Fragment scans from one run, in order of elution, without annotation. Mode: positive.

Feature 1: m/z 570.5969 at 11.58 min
(177.088) 5
(265.072) 4
(271.264) 3
(283.160) 6
(315.020) 3
(353.227) 3
(371.180) 100
(372.196) 18
(465.309) 3
(552.306) 3
(552.638) 4
(553.354) 99
(553.920) 4
(554.276) 21
(555.331) 3

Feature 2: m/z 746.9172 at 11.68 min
(221.021) 4
(265.023) 4
(271.146) 5
(309.165) 6
(315.020) 8
(327.218) 5
(353.221) 3
(415.209) 4
(441.177) 7
(547.242) 16
(548.230) 4
(553.373) 3
(685.468) 8
(729.434) 100
(730.445) 25

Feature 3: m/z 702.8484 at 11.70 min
(221.104) 5
(271.273) 8
(283.127) 4
(309.155) 6
(315.137) 11
(353.074) 6
(415.267) 3
(503.262) 16
(504.273) 4
(597.362) 5
(641.412) 6
(685.396) 100
(686.376) 21

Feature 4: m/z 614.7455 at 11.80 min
(264.310) 3
(270.711) 3
(271.147) 4
(272.250) 4
(315.259) 8
(327.233) 3
(415.207) 21
(416.224) 4
(509.348) 6
(597.354) 100
(598.354) 19

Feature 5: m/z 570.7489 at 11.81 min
(271.221) 5
(315.168) 5
(371.186) 17
(372.203) 3
(552.843) 4
(553.332) 100
(554.317) 27

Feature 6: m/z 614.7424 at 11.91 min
(177.065) 4
(221.173) 6
(265.115) 5
(271.128) 6
(309.081) 3
(315.142) 4
(316.091) 4
(397.205) 3
(415.237) 30
(416.225) 3
(509.309) 5
(595.270) 4
(596.181) 3
(597.355) 100
(598.327) 26

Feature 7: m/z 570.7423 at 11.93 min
(221.109) 5
(371.214) 27
(372.295) 5
(465.268) 4
(552.493) 4
(553.371) 100
(554.338) 23

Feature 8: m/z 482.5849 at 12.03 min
(283.169) 15
(464.835) 5
(465.324) 100
(466.316) 27

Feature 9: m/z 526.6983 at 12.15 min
(327.164) 41
(328.156) 5
(509.327) 100
(509.973) 3
(510.289) 25
(511.360) 5

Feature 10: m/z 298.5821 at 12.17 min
(103.053) 12
(127.139) 23
(129.053) 14
(130.085) 40
(147.084) 18
(149.053) 16
(151.147) 24
(154.115) 27
(162.928) 10
(169.084) 33
(171.084) 16
(177.178) 29
(186.947) 53
(195.207) 39
(199.022) 41
(201.241) 19
(227.147) 28
(234.897) 14
(239.089) 38
(239.242) 16
(253.209) 15
(261.115) 9
(265.272) 13
(268.233) 18
(274.897) 21
(279.083) 55
(279.328) 16
(280.260) 100
(281.055) 27
(286.901) 69
(296.928) 15

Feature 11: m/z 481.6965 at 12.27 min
(283.151) 10
(355.201) 100
(356.218) 23
(357.135) 3
(465.310) 23
(466.305) 4

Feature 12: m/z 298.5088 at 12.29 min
(111.115) 27
(132.022) 18
(136.969) 60
(175.115) 69
(186.986) 27
(226.928) 17
(227.182) 32
(234.928) 24
(237.084) 55
(238.990) 50
(242.273) 18
(245.241) 19
(251.178) 31
(253.115) 24
(253.990) 22
(255.084) 23
(263.180) 35
(266.301) 20
(268.115) 24
(269.053) 22
(269.289) 82
(279.244) 100
(280.149) 56
(281.067) 74
(283.272) 29

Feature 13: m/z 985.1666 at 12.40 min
(673.550) 3
(710.489) 4
(731.551) 4
(744.481) 4
(754.426) 3
(775.548) 3
(786.497) 7
(787.539) 6
(843.593) 10
(844.594) 5
(853.577) 4
(857.582) 6
(858.591) 4
(870.549) 6
(871.590) 7
(899.631) 10
(900.557) 5
(940.690) 3
(956.685) 100
(957.650) 50
(958.652) 15
(966.590) 6

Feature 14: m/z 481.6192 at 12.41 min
(283.163) 16
(355.185) 100
(356.213) 20
(357.249) 3
(407.132) 4
(409.157) 3
(463.240) 7
(465.295) 24
(466.309) 8

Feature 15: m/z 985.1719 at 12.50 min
(730.543) 6
(731.553) 3
(786.528) 6
(787.536) 5
(843.609) 13
(844.634) 8
(853.624) 3
(857.609) 4
(870.545) 4
(871.586) 6
(885.549) 6
(899.627) 9
(956.702) 100
(957.647) 52
(958.649) 14
(966.646) 8

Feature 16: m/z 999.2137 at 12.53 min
(574.478) 4
(724.453) 3
(744.498) 8
(745.474) 3
(800.531) 5
(857.636) 15
(858.636) 7
(884.602) 7
(885.659) 7
(886.598) 4
(913.636) 8
(970.685) 100
(971.683) 46
(972.737) 11
(980.722) 5

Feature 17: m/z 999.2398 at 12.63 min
(574.319) 5
(617.388) 3
(730.481) 3
(744.549) 6
(745.498) 5
(800.597) 5
(801.531) 7
(857.639) 17
(858.610) 11
(867.670) 3
(884.629) 9
(885.552) 6
(913.662) 6
(914.646) 4
(970.706) 100
(971.676) 58
(972.614) 13
(980.702) 6

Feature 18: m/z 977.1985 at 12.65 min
(354.267) 11
(467.366) 6
(510.331) 10
(524.347) 3
(580.416) 5
(623.373) 10
(624.416) 4
(637.375) 17
(638.395) 6
(693.494) 4
(722.490) 3
(750.489) 17
(751.491) 9
(806.548) 6
(863.604) 100
(864.574) 43
(948.667) 15
(949.692) 9

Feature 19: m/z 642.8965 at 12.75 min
(221.077) 4
(309.164) 3
(343.258) 5
(415.219) 28
(416.256) 4
(537.398) 4
(625.392) 100
(626.343) 22
(627.260) 6

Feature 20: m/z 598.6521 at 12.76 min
(221.103) 4
(299.145) 4
(343.290) 4
(353.124) 4
(371.169) 25
(372.171) 5
(493.334) 4
(581.357) 100
(582.335) 22

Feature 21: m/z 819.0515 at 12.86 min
(264.895) 3
(299.299) 8
(309.015) 5
(343.143) 7
(441.260) 3
(537.394) 3
(591.238) 20
(592.264) 6
(714.432) 4
(757.442) 4
(801.039) 13
(801.489) 100
(802.452) 36

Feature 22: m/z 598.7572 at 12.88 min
(177.075) 7
(221.077) 6
(283.161) 4
(327.166) 4
(343.199) 3
(371.204) 53
(372.193) 8
(580.734) 5
(581.341) 100
(582.291) 21

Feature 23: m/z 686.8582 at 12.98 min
(221.099) 8
(265.108) 3
(298.887) 3
(299.189) 7
(309.134) 5
(343.253) 13
(415.244) 3
(449.366) 4
(459.208) 22
(460.214) 5
(581.301) 7
(625.424) 5
(668.752) 4
(669.360) 100
(669.922) 5
(670.393) 26

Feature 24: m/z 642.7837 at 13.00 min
(299.208) 8
(309.193) 3
(343.254) 9
(415.251) 19
(537.387) 6
(581.302) 6
(625.382) 100
(626.376) 16

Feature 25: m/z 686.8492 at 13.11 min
(299.171) 5
(299.993) 3
(311.216) 11
(343.107) 6
(344.243) 3
(353.087) 4
(388.963) 6
(441.022) 4
(446.803) 4
(449.266) 4
(459.221) 21
(520.053) 3
(550.265) 3
(599.210) 3
(625.301) 5
(648.366) 3
(650.473) 4
(667.316) 5
(668.448) 9
(668.688) 5
(669.440) 100
(670.534) 21

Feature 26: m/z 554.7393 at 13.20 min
(327.175) 15
(328.197) 3
(343.315) 3
(537.367) 100
(538.342) 27

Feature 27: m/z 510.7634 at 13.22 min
(283.161) 12
(493.349) 100
(494.346) 29
(495.387) 4

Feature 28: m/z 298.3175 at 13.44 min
(100.126) 26
(101.136) 30
(121.116) 17
(124.835) 62
(134.157) 24
(146.084) 16
(159.052) 16
(173.090) 54
(195.053) 21
(198.052) 19
(199.115) 45
(201.084) 21
(210.178) 18
(211.105) 38
(213.193) 25
(232.991) 57
(240.147) 29
(250.814) 58
(253.095) 26
(253.994) 33
(254.253) 87
(262.178) 13
(278.116) 15
(279.039) 20
(279.315) 100
(281.115) 22

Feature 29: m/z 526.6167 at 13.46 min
(154.990) 4
(198.994) 6
(221.057) 6
(239.014) 4
(243.211) 9
(256.137) 4
(269.226) 3
(270.297) 57
(271.224) 12
(283.276) 77
(284.189) 11
(297.218) 6
(298.273) 6
(315.234) 10
(327.169) 65
(328.216) 19
(351.274) 3
(384.195) 7
(397.185) 4
(447.235) 9
(464.511) 4
(478.988) 4
(481.377) 4
(491.357) 5
(507.346) 13
(508.379) 19
(508.610) 8
(509.322) 100
(510.358) 27
(517.447) 13
(517.812) 28
(518.356) 12

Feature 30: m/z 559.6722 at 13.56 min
(411.320) 3
(439.332) 100
(440.341) 22
(479.339) 21
(480.362) 5
(499.157) 4
(512.853) 8
(513.190) 12
(513.897) 4
(541.401) 4

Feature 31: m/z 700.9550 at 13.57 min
(221.138) 5
(265.131) 3
(313.179) 12
(353.179) 4
(357.274) 10
(371.183) 4
(459.280) 17
(595.412) 4
(639.383) 6
(640.421) 3
(652.962) 4
(683.438) 100
(684.409) 27
(685.218) 4

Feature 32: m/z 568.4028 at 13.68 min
(327.203) 11
(357.231) 4
(550.873) 6
(551.378) 100
(552.361) 26
(553.325) 3

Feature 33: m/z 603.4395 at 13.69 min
(483.352) 100
(484.354) 33
(515.307) 4
(523.363) 18
(524.328) 9
(569.331) 4
(585.398) 6

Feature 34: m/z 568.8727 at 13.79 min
(221.159) 3
(271.095) 4
(283.299) 10
(284.293) 3
(311.317) 4
(313.312) 4
(315.065) 5
(327.188) 8
(353.251) 3
(357.131) 3
(371.218) 24
(423.331) 5
(439.370) 4
(463.442) 4
(521.742) 3
(523.343) 8
(549.570) 3
(550.388) 4
(550.809) 8
(551.372) 100
(552.365) 37
(552.941) 8
(553.391) 23

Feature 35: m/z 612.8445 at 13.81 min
(221.136) 9
(223.022) 38
(255.264) 27
(270.947) 13
(283.286) 31
(284.328) 13
(307.337) 39
(313.257) 15
(355.019) 60
(356.016) 65
(357.077) 39
(358.067) 9
(371.148) 37
(372.202) 11
(415.179) 42
(445.022) 17
(446.121) 11
(465.389) 10
(551.414) 8
(555.303) 10
(556.342) 10
(562.947) 12
(565.357) 8
(566.421) 8
(567.353) 22
(577.290) 8
(578.951) 29
(591.978) 9
(593.415) 16
(593.725) 12
(594.417) 20
(595.334) 100
(595.837) 9
(596.371) 27
(597.385) 38
(603.088) 12

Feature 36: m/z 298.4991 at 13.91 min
(101.109) 100
(104.123) 12
(109.103) 17
(125.147) 9
(129.116) 34
(140.084) 54
(147.142) 24
(151.053) 55
(155.147) 23
(156.084) 11
(167.116) 9
(206.787) 26
(213.178) 17
(217.241) 11
(219.085) 20
(225.990) 22
(227.178) 23
(239.162) 48
(250.832) 50
(251.277) 13
(252.830) 75
(254.265) 10
(254.806) 22
(256.268) 39
(261.158) 41
(266.180) 48
(269.241) 63
(279.092) 36
(281.222) 42
(283.085) 56
(296.365) 11

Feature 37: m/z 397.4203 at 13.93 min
(129.043) 10
(131.146) 11
(132.119) 10
(135.128) 14
(199.093) 13
(227.191) 11
(242.186) 21
(265.147) 11
(272.127) 20
(284.207) 24
(286.120) 10
(294.199) 20
(297.126) 12
(299.138) 16
(308.242) 15
(311.191) 28
(312.242) 24
(313.147) 11
(322.191) 16
(326.041) 19
(335.775) 14
(336.300) 63
(336.411) 13
(342.268) 14
(347.088) 19
(353.803) 17
(354.259) 53
(355.220) 19
(361.320) 11
(375.742) 11
(377.213) 13
(377.400) 15
(378.270) 42
(378.806) 29
(379.284) 100
(381.352) 18

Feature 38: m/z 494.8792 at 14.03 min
(270.298) 100
(271.315) 13
(283.121) 7
(298.303) 8
(450.255) 3
(477.382) 14
(478.350) 7
(479.301) 5

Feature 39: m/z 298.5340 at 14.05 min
(129.053) 31
(130.146) 28
(135.143) 17
(136.147) 39
(140.959) 17
(142.178) 57
(173.115) 32
(186.178) 44
(186.928) 45
(208.115) 36
(208.771) 18
(237.209) 21
(239.092) 94
(241.147) 18
(243.115) 34
(250.728) 60
(252.812) 100
(253.248) 17
(261.178) 65
(263.053) 19
(278.753) 33
(279.084) 33
(279.271) 52
(280.296) 97
(281.026) 75

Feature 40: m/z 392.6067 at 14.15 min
(113.143) 9
(149.002) 100
(150.065) 8
(166.993) 27
(195.171) 4
(251.024) 3
(260.215) 6
(260.926) 4
(278.835) 18
(279.105) 25
(280.032) 9
(281.146) 5
(375.032) 3
(375.277) 4
(377.241) 4

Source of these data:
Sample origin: Fungi
Mass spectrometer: amaZon X
Preparation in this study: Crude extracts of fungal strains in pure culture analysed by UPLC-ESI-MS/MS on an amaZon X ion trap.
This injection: method: UPLC-ESI-MS/MS, amaZon X; material: crude extract of pure fungal culture; setting: root endosphere isolate
Data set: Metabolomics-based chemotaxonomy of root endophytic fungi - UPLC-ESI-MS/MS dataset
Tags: Endophytes, Fungi
Repository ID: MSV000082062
